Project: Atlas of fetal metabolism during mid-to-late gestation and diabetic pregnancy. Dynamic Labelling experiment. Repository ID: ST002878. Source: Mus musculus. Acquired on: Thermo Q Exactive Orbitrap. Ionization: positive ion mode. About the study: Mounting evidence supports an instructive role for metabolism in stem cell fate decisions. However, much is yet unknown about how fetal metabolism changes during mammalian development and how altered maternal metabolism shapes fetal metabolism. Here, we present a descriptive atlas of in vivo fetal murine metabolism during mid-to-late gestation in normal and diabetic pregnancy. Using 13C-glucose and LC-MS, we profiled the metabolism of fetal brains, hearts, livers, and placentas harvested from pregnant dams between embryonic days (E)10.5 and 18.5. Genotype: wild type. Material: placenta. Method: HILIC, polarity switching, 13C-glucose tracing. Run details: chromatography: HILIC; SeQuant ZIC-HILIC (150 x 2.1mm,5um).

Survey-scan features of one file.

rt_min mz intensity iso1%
14.30 212.1636 2.8e3 -
14.30 186.2211 2.5e3 -
14.30 113.0960 2.5e3 -
14.30 78.9560 2.4e3 -
14.36 404.1732 1.2e4 -
14.36 146.9252 4.0e3 -
14.36 229.1536 3.8e3 -
14.36 332.1839 3.1e3 -
14.36 186.1849 2.5e3 -
14.41 123.5941 1.0e4 -
14.41 247.1775 8.5e3 -
14.41 268.1618 7.3e3 -
14.41 290.1698 4.3e3 -
14.41 110.0965 3.0e3 -
14.41 168.1014 2.7e3 -
14.47 189.1246 2.2e4 -
14.47 189.1411 1.7e4 -
14.47 189.1455 9.3e3 -
14.47 189.1221 7.9e3 -
14.47 191.0528 4.9e3 -
14.47 148.0600 3.4e3 -
14.47 204.9216 3.3e3 -
14.47 243.9356 3.3e3 -
14.47 158.0960 3.2e3 -
14.47 207.9714 2.7e3 -
14.47 174.1118 2.4e3 -
14.53 144.1127 8.4e4 7
14.53 190.1311 4.7e4 -
14.53 211.1160 2.8e4 12
14.53 172.1074 2.1e4 -
14.53 400.2211 1.9e4 -
14.53 233.0973 9.6e3 -
14.53 84.0812 8.9e3 -
14.53 233.1234 7.0e3 -
14.53 202.9329 5.2e3 -
14.53 147.0760 4.7e3 -
14.53 292.8750 4.2e3 -
14.53 73.0646 4.1e3 -
14.53 139.1226 3.7e3 -
14.53 239.1686 3.6e3 -
14.53 140.1066 3.1e3 -
14.53 111.0917 2.7e3 -
14.58 257.1791 3.7e4 -
14.58 189.1259 2.1e4 -
14.58 233.1486 1.4e4 -
14.58 112.0757 7.7e3 -
14.58 234.1327 7.6e3 -
14.58 126.1023 6.5e3 -
14.58 164.9200 5.0e3 -
14.58 256.1758 4.4e3 -
14.58 215.1381 3.8e3 -
14.58 195.1375 3.7e3 -
14.58 172.1690 3.7e3 -
14.58 256.2623 3.7e3 -
14.58 166.0858 2.9e3 -
14.58 189.1584 2.8e3 -
14.58 292.0343 2.7e3 -
14.58 99.0806 2.7e3 -
14.58 131.0812 2.5e3 -
14.58 101.0792 2.4e3 -
14.64 155.0811 2.9e3 -
14.64 252.1432 2.5e3 -
14.64 113.1184 2.2e3 -
14.70 265.1106 1.1e4 -
14.70 122.0711 7.1e3 -
14.70 194.1364 2.8e3 -
14.70 278.9143 2.7e3 -
14.70 213.1838 2.6e3 -
14.70 223.1683 2.5e3 -
14.75 140.9586 6.0e3 -
14.75 218.9357 5.2e3 -
14.75 99.0442 3.7e3 -
14.75 193.1580 3.5e3 -
14.75 96.0891 3.2e3 -
14.75 115.0865 2.9e3 -
14.81 112.1162 7.9e3 -
14.81 316.1869 4.2e3 -
14.81 188.1279 3.7e3 -
14.81 192.1225 3.6e3 -
14.81 234.0885 3.3e3 -
14.81 102.1279 2.7e3 -
14.81 199.0957 2.6e3 -
14.81 143.1175 2.2e3 -
14.87 212.1140 3.5e3 -
14.87 126.0540 3.5e3 -
14.87 191.1635 3.0e3 -
14.87 154.1221 2.2e3 -
14.92 252.1623 2.3e4 -
14.92 344.8902 5.3e3 -
14.92 544.8038 3.1e3 -
14.98 184.8883 3.3e3 -
14.98 214.1790 2.4e3 -
15.04 299.2568 2.5e3 -
15.09 112.1082 7.2e3 -
15.09 124.9373 3.0e3 -
15.15 298.9218 2.6e3 -
15.21 126.0544 2.7e3 -
15.21 253.1788 2.6e3 -
15.27 151.0862 3.0e3 -
15.27 322.8781 2.5e3 -
15.27 85.0764 2.4e3 -
15.27 200.1276 2.3e3 -
15.32 141.1018 3.0e3 -
15.32 120.0555 2.7e3 -
15.32 252.1435 2.2e3 -
15.38 278.9019 6.9e3 -
15.38 212.0614 3.7e3 -
15.38 159.1488 2.9e3 -
15.38 133.0856 2.7e3 -
15.38 136.1117 2.6e3 -
15.38 130.1224 2.5e3 -
15.38 131.0812 2.2e3 -
15.44 142.0261 3.0e3 -
15.44 422.8366 2.4e3 -
15.49 460.8210 5.4e3 -
15.49 199.0957 2.7e3 -
15.60 370.1846 2.8e3 -
15.60 303.9018 2.7e3 -
15.60 159.0760 2.3e3 -
15.60 165.0906 2.3e3 -
15.66 112.0758 7.1e3 -
15.66 313.9325 2.5e3 -
15.71 171.1200 3.2e3 -
15.71 206.0664 3.0e3 -
15.71 388.2521 2.7e3 -
15.71 255.2306 2.6e3 -
15.77 193.0016 3.4e3 -
15.77 234.0640 2.8e3 -
15.77 115.9640 2.7e3 -
15.77 663.9649 2.7e3 -
15.77 113.0961 2.6e3 -
15.77 352.9359 2.0e3 -
15.82 228.0057 2.5e3 -
15.82 186.1121 2.4e3 -
15.82 115.0865 2.2e3 -
15.88 199.1434 2.8e3 -
15.88 78.9561 2.7e3 -
15.88 244.9445 2.6e3 -
15.88 186.1848 2.2e3 -
15.93 108.0445 3.2e3 -
15.93 232.0396 2.8e3 -
15.93 97.0762 2.6e3 -
15.99 126.0536 3.3e3 -
15.99 156.1492 2.6e3 -
16.04 177.1018 1.5e4 -
16.04 234.0884 3.7e3 -
16.10 113.1154 6.5e4 -
16.10 476.8496 3.3e3 -
16.10 110.1046 2.7e3 -
16.10 81.0451 2.5e3 -
16.15 168.1014 2.6e3 -
16.15 165.0906 2.5e3 -
16.21 119.0395 4.4e4 -
16.26 300.2005 3.0e3 -
16.26 187.0960 3.0e3 -
16.26 253.1788 2.8e3 -
16.26 243.9357 2.6e3 -
16.26 278.9403 2.4e3 -
16.26 379.8722 2.3e3 -
16.32 197.1166 3.3e3 -
16.32 161.1361 2.6e3 -
16.32 354.9084 2.4e3 -
16.37 212.0736 4.1e3 -
16.37 215.0156 3.2e3 -
16.37 105.0699 2.9e3 -
16.37 159.0760 2.4e3 -
16.43 240.1698 3.1e3 -
16.43 172.1690 2.4e3 -
16.48 115.9640 2.7e3 -
16.54 262.1426 3.0e3 -
16.54 145.0968 2.9e3 -
16.54 154.1222 2.0e3 -
16.65 112.1080 5.9e3 -
16.65 144.6048 3.4e3 -
16.65 151.0750 2.8e3 -
16.70 155.0811 2.7e3 -
16.76 119.0395 4.9e4 -
16.76 177.1270 3.2e3 -
16.76 406.2207 2.3e3 -
16.81 113.1154 6.0e4 -
16.81 212.1636 3.3e3 -
16.81 344.8898 3.2e3 -
16.81 388.2523 3.0e3 -
16.81 222.9951 2.5e3 -
16.81 202.1066 2.4e3 -
16.81 432.8600 2.3e3 -
16.81 294.2052 2.2e3 -
16.87 466.8266 2.4e3 -
16.87 129.1384 2.2e3 -
16.87 369.0219 2.1e3 -
16.92 119.0394 5.3e4 -
16.92 123.0551 3.5e4 -
16.92 149.1321 2.4e3 -
16.98 255.0964 1.1e4 -
16.98 101.0792 2.5e3 -
16.98 159.1487 2.3e3 -
16.98 249.1840 1.9e3 -
17.03 102.0131 4.7e4 -
17.03 151.0862 2.8e3 -
17.09 209.0593 3.2e3 -
17.14 199.0958 3.4e3 -
17.14 172.1690 3.1e3 -
17.14 354.9172 2.6e3 -
17.14 476.8500 2.5e3 -
17.20 152.0702 3.2e3 -
17.20 322.8780 2.8e3 -
17.20 99.0806 2.5e3 -
17.25 542.8127 4.1e3 -
17.25 126.0547 3.4e3 -
17.25 96.0446 3.1e3 -
17.25 206.0664 2.9e3 -
17.25 379.8986 2.8e3 -
17.25 161.1361 2.5e3 -
17.31 212.1272 4.4e3 -
17.31 200.1276 3.1e3 -
17.31 131.0812 2.6e3 -
17.36 212.0610 4.0e3 -
17.36 354.2087 3.5e3 -
17.36 73.0652 3.1e3 -
17.36 191.1636 3.0e3 -
17.42 113.1154 5.8e4 -
17.42 155.0811 2.9e3 -
17.42 120.0555 2.6e3 -
17.42 124.0868 2.5e3 -
17.47 119.0395 6.1e4 -
17.47 137.0246 4.1e3 -
17.47 136.1118 3.0e3 -
17.47 139.0862 2.9e3 -
17.47 212.0712 2.8e3 -
17.52 158.0960 2.8e3 -
17.52 194.1365 2.7e3 -
17.52 163.1153 2.5e3 -
17.52 162.0701 2.5e3 -
17.58 126.0545 3.5e3 -
17.58 354.9085 3.2e3 -
17.58 294.9173 3.1e3 -
17.58 130.0319 2.7e3 -
17.58 133.0969 2.5e3 -
17.58 366.8694 2.3e3 -
17.63 298.9218 3.5e3 -
17.63 200.1836 2.4e3 -
17.69 244.9444 3.5e3 -
17.69 222.9951 3.0e3 -
17.69 498.8464 2.1e3 -
17.74 113.1154 5.3e4 -
17.74 234.0884 3.9e3 -
17.74 103.0867 3.1e3 -
17.74 313.9820 3.1e3 -
17.74 166.0858 2.6e3 -
17.74 139.1226 2.5e3 -
17.74 102.1279 2.3e3 -
17.80 329.9539 3.4e3 -
17.80 262.1426 3.1e3 -
17.80 388.2524 3.1e3 -
17.80 370.1845 2.3e3 -
17.85 212.1116 6.2e3 -
17.85 438.8820 3.9e3 -
17.85 126.0544 3.1e3 -
17.85 145.0967 2.6e3 -
17.85 275.9223 2.5e3 -
17.90 119.0394 6.7e4 -
17.90 215.0156 3.8e3 -
17.90 354.9170 3.0e3 -
17.90 120.0555 2.3e3 -
17.90 216.0944 2.3e3 -
17.96 148.0600 3.2e3 -
17.96 113.0961 2.9e3 -
17.96 170.0808 2.8e3 -
17.96 299.9557 2.6e3 -
17.96 138.0910 2.3e3 -
18.02 144.1379 3.9e3 -
18.02 171.1009 3.5e3 -
18.02 317.9329 3.1e3 -
18.02 97.0762 2.8e3 -
18.07 172.1690 3.4e3 -
18.07 394.8752 3.0e3 -
18.07 171.1200 2.7e3 -
18.07 140.1066 2.6e3 -
18.12 452.8788 1.6e4 -
18.12 240.1698 3.6e3 -
18.12 352.9362 3.4e3 -
18.12 687.9230 3.2e3 -
18.12 431.8893 2.8e3 -
18.18 368.8936 3.5e3 -
18.18 130.0319 2.4e3 -
18.23 154.1222 2.7e3 -
18.23 209.1535 2.5e3 -
18.29 119.0395 7.5e4 -
18.29 209.0681 1.6e4 -
18.29 786.7792 3.8e3 -
18.29 452.3197 3.2e3 -
18.29 410.0164 3.1e3 -
18.29 151.0750 2.4e3 -
18.34 110.1045 2.9e3 -
18.34 379.8986 2.8e3 -
18.39 102.0131 6.1e4 -
18.39 137.0649 3.9e3 -
18.39 418.8914 3.1e3 -
18.39 332.1839 3.0e3 -
18.39 354.9082 3.0e3 -
18.39 100.9791 2.7e3 -
18.39 181.0855 2.4e3 -
18.45 353.9327 2.8e3 -
18.45 262.1233 2.8e3 -
18.51 315.0785 3.4e3 -
18.51 152.0701 2.9e3 -
18.51 149.0957 2.4e3 -
18.56 102.1279 2.7e3 -
18.56 133.0969 2.3e3 -
18.56 207.1738 2.2e3 -
18.61 112.0757 7.9e3 -
18.61 313.9324 2.7e3 -
18.67 193.0942 6.7e4 11
18.67 151.0498 2.6e3 -
18.72 99.0442 3.7e3 -
18.72 126.0546 3.4e3 -
18.72 121.9660 2.4e3 -
18.78 234.0879 4.4e3 -
18.78 439.8391 3.5e3 -
18.78 166.0858 2.9e3 -
18.83 354.2087 3.4e3 -
18.83 223.1682 3.1e3 -
18.83 264.1582 2.9e3 -
18.89 102.0131 6.7e4 -
18.89 368.8932 2.8e3 -
18.89 201.1226 2.6e3 -
18.89 110.0965 2.6e3 -
18.89 280.0956 2.4e3 -
18.89 184.0963 2.3e3 -
18.94 438.8394 1.5e4 -
18.94 221.0164 1.0e4 -
18.94 133.1009 4.2e3 -
18.94 160.9664 3.3e3 -
18.94 203.0521 3.1e3 -
18.94 120.0555 2.9e3 -
18.94 213.1113 2.8e3 -
19.00 126.0544 3.8e3 -
19.00 452.3192 2.8e3 -
19.00 225.1838 2.7e3 -
19.00 227.1999 2.7e3 -
19.05 115.9640 2.7e3 -
19.05 284.9193 2.6e3 -
19.05 213.1475 2.4e3 -
19.05 294.9174 2.3e3 -
19.11 374.9019 6.4e4 -
19.11 172.1690 2.7e3 -
19.16 322.8778 2.9e3 -
19.16 393.9042 2.9e3 -
19.21 100.9791 3.4e3 -
19.21 212.1170 3.2e3 -
19.21 156.0417 3.1e3 -
19.21 200.1277 2.8e3 -
19.21 300.9087 2.6e3 -
19.21 186.1849 2.5e3 -
19.21 567.9780 2.4e3 -
19.27 165.0905 3.0e3 -
19.27 140.0815 2.7e3 -
19.33 375.9358 1.6e4 -
19.33 375.9022 9.6e3 -
19.33 280.9824 7.4e3 -
19.33 202.0678 6.4e3 -
19.33 340.9143 3.6e3 -
19.33 354.9171 3.4e3 -
19.33 140.1066 3.0e3 -
19.33 99.0806 2.9e3 -
19.33 149.0957 2.5e3 -
19.38 171.1008 4.2e3 -
19.38 498.8457 3.8e3 -
19.38 177.1270 3.0e3 -
19.38 594.8058 2.8e3 -
19.38 240.9425 2.6e3 -
19.43 212.0610 4.9e3 -
19.43 187.0960 3.5e3 -
19.43 255.2306 2.6e3 -
19.43 182.1171 2.6e3 -
19.49 376.8990 6.3e3 -
19.49 314.1779 4.0e3 -
19.49 262.1426 3.6e3 -
19.49 206.0663 3.4e3 -
19.49 111.0917 3.1e3 -
19.49 194.1364 3.0e3 -
19.49 280.0954 3.0e3 -
19.49 83.0859 2.9e3 -
19.49 274.9583 2.6e3 -
19.54 161.0496 4.4e3 -
19.54 410.0165 2.9e3 -
19.54 291.1692 2.7e3 -
19.54 786.7798 2.6e3 -
19.60 212.1142 5.9e3 -
19.60 316.9115 4.5e3 -
19.60 160.9665 2.7e3 -
19.60 130.0318 2.6e3 -
19.65 102.0131 7.0e4 -
19.65 212.0778 8.6e3 -
19.65 151.0749 3.3e3 -
19.65 218.9356 2.9e3 -
19.70 379.8984 3.5e3 -
19.70 188.1279 3.2e3 -
19.70 382.8750 2.9e3 -
19.70 294.0552 2.9e3 -
